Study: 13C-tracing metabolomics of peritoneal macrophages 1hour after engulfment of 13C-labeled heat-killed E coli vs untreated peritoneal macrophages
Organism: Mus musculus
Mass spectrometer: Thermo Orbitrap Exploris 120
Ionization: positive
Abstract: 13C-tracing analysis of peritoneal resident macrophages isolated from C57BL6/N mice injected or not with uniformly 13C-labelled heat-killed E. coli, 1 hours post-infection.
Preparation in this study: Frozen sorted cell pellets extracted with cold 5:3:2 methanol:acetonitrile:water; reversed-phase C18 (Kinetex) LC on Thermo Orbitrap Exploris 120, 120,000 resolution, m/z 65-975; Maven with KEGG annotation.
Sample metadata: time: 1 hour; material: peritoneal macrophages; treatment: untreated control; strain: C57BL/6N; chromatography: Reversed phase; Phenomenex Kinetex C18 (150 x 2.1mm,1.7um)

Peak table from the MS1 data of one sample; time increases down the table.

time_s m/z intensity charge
209 705.512 6.8e4 -
210 111.522 7.2e4 -
211 656.531 1.1e5 1
211 95.061 2.2e5 -
211 200.093 8.1e4 -
211 661.486 6.9e4 -
211 164.101 6.2e4 -
211 216.125 5.7e4 -
212 110.522 1.3e5 -
212 111.522 8.3e4 -
212 612.505 1.0e5 -
212 617.460 6.5e4 -
213 159.969 5.1e4 -
213 111.092 7.8e5 -
213 153.113 7.2e5 -
213 112.087 6.9e5 -
213 99.092 3.7e5 -
213 776.233 1.1e5 1
213 568.479 9.5e4 1
214 97.076 1.1e6 1
214 110.071 9.5e5 -
214 113.071 7.9e5 -
214 101.071 7.2e5 -
214 163.098 6.3e5 -
214 101.035 5.4e5 -
214 122.071 4.5e5 -
214 151.098 4.4e5 -
214 167.129 4.0e5 -
214 165.113 3.9e5 -
214 123.079 3.6e5 -
214 140.082 3.5e5 -
214 136.087 2.9e5 -
214 74.060 2.7e5 -
214 95.061 2.1e5 -
214 194.140 2.0e5 -
214 152.118 2.0e5 -
214 179.129 2.0e5 -
214 109.076 1.7e5 -
214 72.081 1.7e5 -
214 98.072 1.6e5 -
214 178.109 1.5e5 -
214 150.103 1.4e5 -
214 190.109 1.3e5 -
214 206.140 1.3e5 -
214 180.124 1.2e5 -
214 781.188 1.2e5 1
214 160.074 1.1e5 -
214 188.093 9.9e4 -
214 573.434 7.6e4 -
214 165.077 6.1e4 -
214 135.079 6.1e4 -
214 181.108 5.4e4 -
214 108.056 4.9e4 -
214 365.320 2.4e5 -
214 366.324 1.0e5 -
214 112.520 5.6e4 -
215 111.092 9.5e5 -
215 112.087 8.8e5 -
215 101.071 7.9e5 -
215 99.092 4.7e5 -
215 113.108 3.5e5 -
215 70.065 2.7e5 -
215 131.082 2.7e5 -
215 192.124 1.9e5 -
215 110.522 1.5e5 -
215 529.408 1.1e5 -
215 524.453 6.3e4 -
215 796.077 5.1e4 -
215 503.108 5.5e4 -
215 559.092 9.1e4 1
215 537.139 5.5e4 1
216 519.139 4.9e5 1
216 565.197 1.7e5 -
216 544.118 1.7e5 1
216 557.095 3.0e5 -
216 485.381 1.1e5 1
216 118.528 5.6e4 -
217 113.071 9.4e5 -
217 97.076 9.1e5 -
217 101.071 7.0e5 -
217 111.092 6.9e5 -
217 112.087 5.4e5 -
217 564.197 4.0e5 -
217 107.061 1.8e5 -
217 90.092 5.9e4 -
217 543.118 5.6e5 -
217 558.095 1.1e5 -
217 441.355 1.0e5 -
217 154.117 5.4e4 -
217 110.522 1.5e5 -
217 566.194 1.2e5 1
217 76.039 1.1e5 -
217 121.064 6.6e4 -
217 648.629 5.4e4 -
218 448.291 5.7e4 -
218 394.338 4.9e4 -
218 80.948 6.1e4 -
218 110.071 9.4e5 -
218 101.071 5.4e5 -
218 153.113 5.3e5 -
218 101.035 4.8e5 -
218 161.082 2.4e5 -
218 177.113 1.8e5 -
218 179.093 1.8e5 -
218 167.093 1.1e5 -
218 148.087 9.1e4 -
218 154.097 7.3e4 -
218 195.160 6.7e4 -
218 183.124 4.9e4 -
219 99.056 1.2e6 -
219 97.076 9.0e5 -
219 113.071 7.8e5 -
219 397.329 7.7e4 -
219 830.568 2.9e5 1
219 790.574 9.9e4 1
219 828.552 9.8e4 1
219 833.588 9.1e4 -
219 202.078 1.2e6 -
219 754.537 7.6e5 1
219 756.552 4.9e5 -
219 780.552 4.2e5 1
219 804.552 4.1e5 1
219 728.521 3.7e5 1
219 816.589 2.4e5 -
219 752.522 1.1e5 1
219 670.612 7.7e4 -
219 86.953 7.5e4 -
219 876.571 6.8e4 -
219 812.607 6.1e4 -
219 742.573 5.8e4 -
219 740.557 5.8e4 -
219 814.574 5.7e4 1
219 840.589 5.5e4 1
220 615.445 4.9e4 -
220 113.108 2.9e5 -
220 685.436 8.9e4 -
220 689.497 8.2e4 1
220 139.123 6.2e4 -
220 116.144 5.2e5 -
220 144.138 1.3e5 -
220 107.967 1.1e5 -
220 218.920 8.9e4 -
220 75.100 5.2e4 -
221 128.118 1.2e6 -
221 430.914 5.6e5 -
221 122.071 3.9e5 -
221 99.092 3.0e5 -
221 216.923 2.8e5 -
221 129.066 2.3e5 -
221 115.050 1.7e5 -
221 243.942 1.5e5 -
221 70.065 1.5e5 -
221 613.182 1.5e5 1
221 112.112 1.2e5 -
221 326.877 1.0e5 -
221 139.098 7.5e4 -
221 146.154 6.2e4 -
221 164.043 5.8e4 -
221 362.926 6.7e5 -
221 116.107 4.6e5 -
221 118.123 4.4e5 -
221 498.901 2.4e5 -
221 123.964 1.8e5 -
221 242.925 1.5e5 -
221 566.889 1.3e5 -
221 352.898 8.7e4 -
221 167.154 8.2e4 -
221 217.105 7.7e4 -
221 184.889 6.8e4 -
221 145.979 6.0e4 -
221 615.140 5.9e4 -
221 383.204 5.9e4 -
221 67.799 5.2e4 -
221 284.910 5.0e4 -
221 143.154 4.9e4 -
221 610.184 1.1e6 1
221 171.186 1.1e6 1
221 560.502 7.7e5 1
221 294.939 5.5e5 -
221 121.966 2.7e5 -
221 169.145 2.4e5 -
221 103.131 2.4e5 -
221 181.145 1.7e5 -
221 103.956 1.4e5 -
221 175.098 1.2e5 -
221 822.523 9.5e4 1
221 176.143 8.4e4 -
221 634.876 8.1e4 -
221 193.145 7.7e4 -
221 89.116 7.6e4 -
221 105.954 7.4e4 -
221 783.069 7.2e4 -
221 420.885 7.2e4 -
221 191.129 6.9e4 -
221 221.151 6.4e4 -
221 252.876 6.4e4 -
221 183.160 6.2e4 -
221 521.512 5.4e4 -
221 793.544 5.0e4 -
221 824.538 5.0e4 -
